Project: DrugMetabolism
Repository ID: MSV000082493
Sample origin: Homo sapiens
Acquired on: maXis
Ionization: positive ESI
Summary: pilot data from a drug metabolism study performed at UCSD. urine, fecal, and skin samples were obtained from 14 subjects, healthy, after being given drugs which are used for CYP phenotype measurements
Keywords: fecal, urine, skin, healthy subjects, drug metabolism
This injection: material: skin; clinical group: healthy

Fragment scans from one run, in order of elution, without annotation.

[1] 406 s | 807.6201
87.0411 7
117.0864 12
145.0880 6
157.1140 6
186.1253 6
193.7782 6
196.1385 5
217.1788 5
221.1451 6
227.2013 100
228.2029 20
235.1613 5
255.2312 92
256.2341 22
283.2671 10
387.3023 10
388.3152 6
389.2510 6
418.8022 6
519.8732 6
769.6591 5
803.8773 9

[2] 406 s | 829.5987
101.0547 1
101.0926 1
117.0863 1
137.1039 1
175.1312 2
190.1342 1
227.2023 2
228.1977 1
233.1757 1
253.8473 1
255.2325 1
256.2348 1
257.2380 1
629.4429 1
660.9368 1
825.6463 4
826.6552 2
827.5787 1
829.6022 100

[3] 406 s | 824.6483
89.0546 7
117.0945 9
157.0996 6
199.1671 8
227.2001 72
228.2023 12
255.2318 69
256.2299 17
283.2629 10
341.2005 8
356.9319 7
387.3053 7
440.7946 7
553.8939 7
764.5084 7
764.8681 6
820.9170 6
822.2250 8
822.5805 17
822.8138 8
822.9017 15
824.6525 100

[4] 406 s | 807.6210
117.0910 17
127.1453 6
133.0869 10
137.1043 12
151.0951 8
157.1215 8
175.1290 19
199.1583 8
227.2009 84
228.2102 16
233.1704 16
255.2327 100
256.2380 18
257.2580 7
283.2681 8
315.2552 7
337.2356 7
372.2375 7
456.3090 8
485.8511 11
621.4116 7
803.5503 8

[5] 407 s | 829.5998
115.0693 1
117.0880 2
137.1043 1
159.1335 1
166.1239 1
175.1325 2
200.1741 1
215.1318 1
227.1987 3
233.1747 1
235.1605 1
237.8316 1
255.2279 3
256.2346 1
291.2179 1
429.2785 1
496.3278 1
796.5450 1
825.6351 3
826.6495 3
827.6289 1
829.6010 100

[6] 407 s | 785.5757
108.0811 1
115.0739 2
117.0872 3
133.0968 1
157.1192 2
175.1124 2
175.1336 3
184.1284 1
187.0955 1
214.1298 1
228.1989 2
255.2320 3
265.1911 1
291.2176 1
298.8314 1
317.8928 2
407.2946 1
468.2228 2
514.3552 1
664.4604 2
781.6120 2
785.5753 100

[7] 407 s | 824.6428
99.0767 23
101.0926 15
117.0874 21
175.1401 11
177.1181 10
199.1669 40
227.1997 100
228.2074 14
233.1740 12
255.2321 86
256.2357 22
283.2643 12
284.2704 13
291.2186 13
331.2326 12
383.2643 11
563.9183 15
820.5928 11
822.2300 26
822.5717 38
822.9028 49
824.6475 64

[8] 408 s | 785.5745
87.0394 1
99.0840 1
108.0847 1
117.0866 2
157.1180 1
171.1533 1
175.1299 1
227.2002 1
228.2015 3
231.1580 1
233.1742 1
255.1777 1
255.2312 2
256.2317 1
262.1909 1
337.1024 1
445.1956 1
719.5068 1
781.6205 3
782.6241 2
783.6375 1
785.5742 100

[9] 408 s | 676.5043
101.0895 6
115.1073 9
117.0882 10
141.1633 3
160.1393 5
166.1270 3
175.1307 8
197.2256 4
231.1123 4
233.1761 7
255.2692 6
263.0623 4
313.3141 5
337.1057 47
338.1086 11
349.2564 4
361.1478 3
364.7584 3
365.1342 100
366.1414 24
367.1483 6
482.0592 4

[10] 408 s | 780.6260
99.0731 5
115.0733 9
117.0866 12
137.1026 8
157.1160 9
161.0986 6
175.1290 21
176.1375 8
185.1172 7
227.2004 100
234.1676 6
254.1398 6
255.2321 66
256.2349 11
283.2771 7
291.2212 9
576.1852 7
737.4853 6
777.5391 27
778.0129 9
778.6057 6
780.6188 59

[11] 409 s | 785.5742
108.0834 1
117.0879 1
137.1030 1
157.1231 1
159.1341 1
175.1336 1
186.1307 1
227.1961 1
228.2010 1
233.1811 1
236.1540 1
255.2250 1
256.2360 2
291.2166 1
427.3054 1
741.9999 1
781.6222 2
782.5754 1
782.6277 2
782.8745 1
783.6226 1
785.5753 100

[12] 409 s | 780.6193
117.0875 11
157.1203 14
175.1321 18
176.1356 7
199.1735 12
224.1712 7
227.1986 69
228.2075 7
233.1779 16
255.2315 100
256.2317 12
276.1539 6
283.2639 9
300.2578 8
311.2998 8
449.7222 7
737.4909 7
777.0247 7
777.5396 31
778.0316 10
778.5327 7
780.6168 64

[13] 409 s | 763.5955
87.0401 9
115.0712 7
133.0815 7
157.1209 9
166.1249 6
175.1316 20
177.1209 8
193.7744 7
200.1761 7
204.1146 7
213.1121 7
215.1401 8
227.1992 83
228.2024 15
233.1868 7
255.2343 100
256.2335 8
284.2700 9
293.2000 7
371.2641 9
761.5381 6
763.6012 6

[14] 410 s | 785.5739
99.0766 1
115.0732 2
117.0878 2
133.0819 1
137.1043 1
175.1308 2
215.1450 1
227.2012 1
255.2312 1
256.2373 2
273.1889 1
283.2585 1
284.2697 1
317.9010 1
368.7487 1
523.3922 1
781.6243 3
782.5963 1
782.6370 1
783.5518 1
783.6162 1
785.5743 100

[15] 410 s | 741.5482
99.0736 3
108.0819 6
115.0699 4
117.0872 24
157.1203 4
159.1361 2
167.1112 2
175.1304 17
176.1432 2
195.1491 4
204.1562 6
228.2057 3
231.1603 3
233.1780 12
262.1967 3
309.2245 2
349.2360 2
413.2859 2
433.3057 4
508.3878 2
662.5881 2
741.5490 100

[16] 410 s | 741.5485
99.0762 6
108.0824 4
115.0717 4
117.0891 10
118.0902 1
137.1039 6
159.1354 2
166.1262 4
175.1303 8
204.1523 2
224.1684 3
228.1982 1
233.1747 5
262.1972 1
291.2179 3
425.3147 1
599.4422 1
661.5126 1
738.5996 1
739.5075 1
739.6080 2
741.5480 100

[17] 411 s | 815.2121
87.0386 12
99.0770 17
175.1314 22
207.0408 12
221.0854 21
239.0970 45
243.0627 14
281.0492 16
299.0586 41
300.0653 27
301.0577 27
344.9749 13
355.0701 100
356.0753 49
357.0715 21
359.0288 25
415.0367 16
429.0929 23
467.3101 12
811.6434 15
812.5606 12
813.6469 51

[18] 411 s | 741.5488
101.0908 2
108.0800 1
115.0707 1
117.0872 6
137.1040 2
157.1186 1
159.1346 1
166.1278 3
175.1321 6
195.1461 3
204.1601 1
227.2027 1
233.1766 4
256.2322 1
291.2217 1
349.2542 1
433.2902 1
483.3469 1
737.6057 1
739.5204 1
739.8392 1
741.5494 100

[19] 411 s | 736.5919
89.0641 11
117.0879 21
159.1386 18
166.1245 7
175.1335 9
205.0862 7
227.1994 100
233.1741 20
255.2292 51
265.1651 8
282.1610 8
313.2037 10
401.7629 9
403.0710 8
421.2807 8
433.2899 14
450.3268 10
473.9979 8
534.3445 9
539.9993 8
723.5118 8
736.6017 51

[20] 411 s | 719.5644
100.1189 6
117.0716 6
159.1359 13
188.0990 6
199.1712 11
227.1988 100
228.2064 16
233.1683 8
236.1620 8
243.1388 9
255.2311 75
256.2363 15
283.2657 13
303.3394 6
427.8101 7
495.2633 8
551.3221 7
552.3274 6
607.3958 17
663.4562 23
664.4531 12
717.5296 6

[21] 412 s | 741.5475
99.0762 2
101.0922 3
108.0788 1
115.0719 3
117.0887 13
137.1074 2
157.1201 3
173.1181 1
175.1287 5
176.1353 2
195.1502 1
224.1705 2
227.2050 2
233.1717 6
291.2149 2
407.2966 2
433.2935 1
599.4357 1
661.4802 1
738.6031 2
739.5207 1
741.5481 100

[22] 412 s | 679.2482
85.0984 2
108.0794 3
115.0773 3
117.0854 3
135.1028 2
175.1256 5
233.1722 5
255.2316 3
283.2621 2
328.1872 2
337.1060 35
338.1082 6
365.1351 100
366.1417 16
367.1454 2
510.1390 3
660.9935 2
677.5576 2

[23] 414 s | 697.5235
117.0839 1
175.1294 1
218.1563 1
228.0452 1
244.1687 1
247.8323 2
305.8725 1
385.1921 1
467.3158 1
499.0242 1
554.8641 1
563.3829 1
617.4265 1
617.4600 1
619.4757 1
632.9245 1
695.5478 1
695.5840 1
697.5233 100

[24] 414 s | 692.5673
81.0272 20
99.0731 32
108.0823 28
115.0733 43
117.0898 28
157.1197 23
159.1354 34
166.1278 28
175.1322 26
199.1736 25
227.1996 100
233.1753 23
253.9069 20
255.2318 60
256.2418 21
339.9058 20
358.2711 23
366.1555 21
429.2810 29
447.3151 29
690.6033 21
692.5704 55

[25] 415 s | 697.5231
117.0882 2
153.0853 1
157.1013 1
159.1354 1
167.1396 1
175.1376 1
215.1461 1
224.1756 1
227.2083 1
228.2020 1
234.1675 1
256.2470 1
273.1835 1
407.3257 1
444.7530 1
447.2982 1
467.3110 2
490.8067 1
600.8601 1
617.4611 1
695.5661 3
697.5223 100

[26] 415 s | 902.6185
145.1027 6
157.1279 9
159.1429 13
175.1315 14
233.1685 9
316.1656 6
413.9905 6
433.2522 6
528.8048 7
563.3643 7
573.3978 7
597.0510 7
670.9307 8
796.5547 8
830.7706 10
836.9719 6
854.5633 6
854.7999 6
877.6518 6
900.2968 12
900.6450 20
902.6240 100

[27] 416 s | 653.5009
337.1051 100
338.1080 18
339.1100 4
653.4965 53

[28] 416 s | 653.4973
337.1054 71
338.1072 12
339.1098 2
653.4955 100

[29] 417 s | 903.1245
101.0949 8
117.0871 8
118.0907 7
159.1449 9
186.1209 6
215.1459 8
244.1672 7
249.8591 6
265.1010 6
302.2042 8
380.2670 7
450.3471 8
485.8318 7
679.4512 8
893.1232 7
899.6172 11
899.9494 12
900.1459 17
900.2872 16
900.6287 8
900.7762 6
903.1212 100

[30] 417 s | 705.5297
97.0616 6
102.0609 6
108.0826 10
115.0755 12
117.0884 20
137.0992 6
146.1095 7
173.1525 15
175.1347 16
205.9722 7
233.1753 18
240.1255 6
251.8116 6
253.2208 6
291.2433 9
365.1342 100
366.1381 28
388.2179 7
407.2992 10
417.1731 6
485.9481 6
551.4847 7

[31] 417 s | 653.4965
337.1043 43
338.1093 8
339.1180 1
653.4962 100

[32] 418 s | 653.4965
337.1058 74
338.1099 15
653.4966 100

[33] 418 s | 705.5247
101.0925 14
108.0817 10
115.1085 18
116.1120 11
117.0863 44
118.0945 9
173.1522 29
174.1408 8
175.1338 39
185.1152 8
233.1732 9
234.8294 9
257.2603 10
291.2271 14
303.2168 9
305.1723 9
324.2216 10
331.1993 9
337.1068 12
365.1368 100
366.1338 48
703.4554 12

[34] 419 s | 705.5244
99.0753 9
115.1102 8
116.1084 4
117.0866 27
157.1200 5
175.1311 11
176.1429 6
183.1332 4
195.1527 4
233.1255 5
233.1732 6
273.1837 6
297.2742 4
349.2628 8
365.1330 100
366.1398 16
439.7907 5
541.3970 4
647.4082 5
663.5651 4
669.0217 4
696.3880 5

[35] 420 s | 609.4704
137.1063 1
149.1179 1
158.9840 1
159.0997 1
174.0679 1
175.1285 1
204.1489 1
209.1902 1
217.1114 1
256.2402 2
282.2781 1
371.0511 1
372.0973 1
467.1039 1
495.2975 1
551.3289 2
580.3590 2
591.5229 1
606.7023 2
607.3530 1
607.4019 2
609.4712 100

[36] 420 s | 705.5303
115.1077 9
117.0873 19
118.0760 6
157.1203 7
173.1525 12
175.1299 18
193.7712 5
195.0602 5
204.1515 5
233.1857 6
264.9978 5
290.7232 5
291.2137 6
299.2712 8
309.2256 9
337.0996 6
349.2665 5
365.1359 100
366.1380 14
380.7255 6
459.2503 5
702.4092 6

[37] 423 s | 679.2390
175.1243 3
207.7828 2
227.2128 3
337.1033 43
338.1075 7
338.1418 3
365.1354 100
366.1402 20
367.1647 3
417.3812 3
522.3945 2
569.2977 2
677.4949 2

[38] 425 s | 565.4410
177.0531 5
237.1223 3
251.1402 4
266.2835 3
278.2993 3
281.8791 4
282.2750 5
293.1634 4
299.3065 3
299.3301 3
309.3117 3
310.3349 4
332.3062 4
336.3337 5
381.2331 3
411.1634 4
415.2549 5
511.2574 3
514.0571 4
556.0922 3
563.5104 6
565.4437 100

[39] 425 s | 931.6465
146.1142 10
159.1358 8
244.1692 7
253.1141 5
303.9526 7
365.1218 5
433.2942 8
505.3548 6
513.8304 6
535.3435 5
558.2371 5
737.5135 6
760.5169 6
824.3022 6
853.5991 6
892.6367 6
897.5428 5
928.6590 7
929.1495 10
929.3928 6
929.7023 9
931.6406 100

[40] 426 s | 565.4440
79.0470 2
126.0965 3
149.0550 5
177.0556 3
195.0646 2
213.0802 3
237.1151 4
248.0401 2
250.2574 2
269.1386 3
282.2764 6
299.3099 6
309.3096 3
310.3067 7
327.3301 5
448.8315 3
483.3815 2
501.9767 3
538.4330 3
543.0057 4
563.4444 2
565.4437 100

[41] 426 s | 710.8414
99.0738 10
108.0832 9
117.0882 14
177.1187 14
204.1446 9
215.1475 9
233.1580 10
233.1837 9
279.8768 10
291.2104 25
302.2026 9
358.2626 9
365.1347 100
366.1405 28
367.1442 13
395.1909 9
455.3107 9
485.3246 14
597.8799 10
679.4691 9
707.4773 10
707.5793 31

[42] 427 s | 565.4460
154.1293 8
177.0464 12
237.1051 6
261.1065 6
262.2573 11
282.2794 13
285.0423 7
299.3001 11
300.3177 7
309.3358 8
310.3158 21
311.3119 8
327.3360 6
344.0331 6
347.0760 7
502.3541 9
517.0490 10
525.4091 6
562.5312 7
563.3505 10
563.5065 17
565.4401 100

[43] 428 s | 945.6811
175.1326 35
187.9754 7
207.0117 6
222.0614 8
231.1548 7
241.2122 6
405.2769 6
423.3086 6
429.2816 11
492.8319 7
526.3810 6
542.9106 7
563.3732 7
684.1066 7
717.4908 6
757.4822 8
775.8856 6
859.3141 7
880.0027 8
941.7233 15
942.7710 10
945.6852 100

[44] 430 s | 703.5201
81.0677 9
99.0759 10
108.0818 16
115.0721 11
115.9583 9
117.0888 31
137.1035 17
157.1181 13
166.1284 8
175.1350 14
176.1398 11
233.1736 25
235.0965 10
291.2202 17
309.2804 11
337.1074 9
365.1375 100
483.3574 9
589.2507 8
637.0148 8
641.0001 9
701.5170 13

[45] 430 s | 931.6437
117.0817 11
167.1820 6
206.1450 7
215.1436 7
227.0325 8
244.1629 6
265.1925 7
281.1689 6
348.1911 7
389.2498 6
536.3956 9
538.3720 7
553.5938 7
589.5646 9
633.4974 7
738.5555 10
749.0637 7
927.2778 10
929.1305 7
929.1803 13
929.6713 22
931.6413 100

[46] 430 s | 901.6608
108.0835 3
175.1422 2
227.1288 2
227.2057 6
234.1784 3
251.0138 3
253.8466 3
283.2610 3
284.2672 5
294.7191 4
317.1872 5
318.1838 3
370.9376 4
620.4083 3
726.4450 3
897.7112 12
899.3689 3
899.4330 3
899.6182 3
899.6735 8
899.9659 7
901.6631 100

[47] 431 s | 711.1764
87.0382 11
108.0645 13
117.0897 34
166.1241 25
175.1327 52
177.1163 12
185.1135 11
186.1199 22
195.8020 13
233.1632 11
273.1934 10
291.2166 18
303.2141 10
365.1355 100
366.1370 37
384.3539 12
398.7755 12
505.3395 15
621.4346 11
708.5823 14
709.4673 11
709.5619 17

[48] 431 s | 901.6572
115.0715 3
117.0867 4
139.1065 3
227.1970 2
228.2029 3
229.1550 4
308.2112 3
592.5288 3
597.9984 3
777.8126 3
778.2031 3
811.7230 3
834.0618 3
861.0488 3
896.7098 3
897.7067 3
898.2859 3
898.9652 5
899.6132 8
899.6933 5
899.9592 4
901.6598 100

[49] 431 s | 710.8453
99.0776 26
101.0916 18
117.0853 11
132.8481 10
137.1046 24
157.1173 14
166.1267 16
173.1175 18
175.1336 31
185.0836 13
214.1356 10
259.8467 10
274.2026 10
365.1354 100
366.1411 65
367.1242 11
390.2701 12
447.2852 11
448.2944 13
621.4107 15
707.5638 10
708.4795 13

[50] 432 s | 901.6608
117.0855 5
118.0900 4
125.0696 4
146.9753 4
227.2028 5
233.1753 7
244.1623 5
255.2211 4
263.2231 4
283.2622 6
389.2505 4
421.3467 4
425.2818 4
565.5175 4
634.9760 4
803.9966 5
820.2250 4
897.4868 5
898.4981 7
898.7192 6
899.9450 9
901.6620 100

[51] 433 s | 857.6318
99.0782 3
115.0729 3
159.1378 3
166.1294 4
175.1338 2
227.2007 4
233.1761 4
256.2357 2
273.7089 2
283.2665 3
325.2111 4
383.0754 3
396.2039 2
547.4766 3
554.3120 4
559.3469 3
804.2197 4
853.6541 5
853.7110 3
854.6798 3
855.5516 2
857.6348 100

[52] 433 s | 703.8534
87.0393 17
99.0777 9
100.0695 8
108.0822 38
117.0889 32
137.1060 23
166.1275 10
175.1315 25
195.1479 23
217.1764 15
233.1755 16
291.2146 16
317.1229 14
365.1359 100
366.1403 21
412.3775 8
548.4950 8
624.5116 9
643.3734 12
700.5355 10
700.5854 8
701.5302 8

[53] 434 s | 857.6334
101.0918 2
175.1292 3
195.1458 2
227.1961 2
256.2343 2
281.8645 2
283.2826 1
292.1577 2
337.0083 2
349.2630 1
370.2492 1
407.3131 1
422.0189 1
535.8400 2
537.4893 2
537.9168 2
552.3049 1
671.4581 1
837.5905 1
853.6909 1
854.6882 2
857.6324 100

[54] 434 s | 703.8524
87.0380 10
108.0825 16
116.0863 8
117.0872 42
137.1026 14
157.1129 9
175.1318 39
204.1566 10
233.1700 34
365.1333 100
366.1394 32
440.8104 9
483.3628 8
541.4075 10
556.9470 9
563.2457 9
568.9812 8
583.3784 9
622.0181 10
641.0123 12
660.0950 8
669.4618 8

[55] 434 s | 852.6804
186.1230 21
191.0137 14
227.1062 19
227.1958 51
235.1570 13
255.2394 18
283.2600 16
283.3059 14
284.2667 17
284.2897 14
315.2790 15
457.2581 14
478.6817 17
517.6880 17
549.4969 14
587.4555 14
754.0430 15
785.5974 15
830.9769 14
848.8591 14
850.2919 14
852.6716 100

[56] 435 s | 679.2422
117.0838 3
149.0620 2
223.1301 3
255.2341 3
264.1550 3
294.9039 3
307.1144 2
337.1056 45
338.1069 14
339.1027 4
341.1268 2
365.1352 100
366.1403 42
378.7337 2
435.1818 2
448.2837 2
516.6563 2
533.2618 2
551.5393 2

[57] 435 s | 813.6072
87.0412 3
117.0887 8
157.1207 4
175.1236 4
185.9730 4
217.1693 6
225.1841 4
280.2671 4
305.8757 4
337.9656 4
351.2096 4
523.4871 4
553.3609 5
636.5882 5
637.5940 5
654.6061 20
655.6085 7
656.5930 4
669.4465 3
790.0485 4
810.6549 3
813.6042 100

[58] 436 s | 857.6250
137.1051 7
167.1266 4
175.1312 7
176.1375 5
195.1475 7
256.2361 7
267.1646 4
310.8414 5
329.1283 4
369.3531 4
383.2678 5
401.3044 4
417.6731 5
448.2867 7
467.8065 4
583.4319 4
831.7949 5
838.6959 6
850.8450 4
854.6968 5
855.6730 4
857.6353 100

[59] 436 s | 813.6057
115.0744 1
117.0882 2
133.0805 2
138.0961 2
177.1145 1
228.1979 2
255.2367 2
280.2706 2
291.2217 1
314.0973 1
406.3370 1
509.4265 2
585.4011 2
613.4293 2
618.5743 2
636.5994 2
654.5972 5
770.6763 1
776.1552 2
809.6547 2
811.6630 2
813.6060 100

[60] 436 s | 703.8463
99.0781 25
101.0794 8
115.0729 8
117.0896 42
118.0883 10
137.1017 8
149.0389 8
157.1273 15
159.1311 16
159.1558 8
163.0671 12
166.1256 14
175.1310 41
195.1469 25
233.1758 23
365.1386 100
366.1367 19
475.2971 8
611.2858 8
644.3768 8
701.5182 8
702.2531 13

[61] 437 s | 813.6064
101.0903 3
137.1111 2
159.1368 3
176.7877 2
199.1722 1
214.1385 2
242.0618 1
284.2590 2
333.1408 2
337.1021 2
367.1375 2
421.0433 1
503.1152 2
561.3370 1
575.4539 2
587.4557 2
654.6003 5
655.5964 2
655.6285 3
809.6647 8
810.6506 4
813.6091 100

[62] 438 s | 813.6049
117.0883 5
130.1017 2
221.1781 2
255.2209 2
256.2364 3
257.0025 2
262.2620 2
285.1333 2
302.2086 2
312.3056 2
359.0840 2
383.1551 2
479.0785 2
603.3803 2
654.5950 6
711.8119 2
771.1851 2
809.6534 2
810.6471 3
811.5493 2
811.6561 4
813.6075 100

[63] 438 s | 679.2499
233.1756 2
255.2321 2
337.1050 35
338.1115 7
339.1069 4
365.1367 100
366.1395 29
367.1432 4
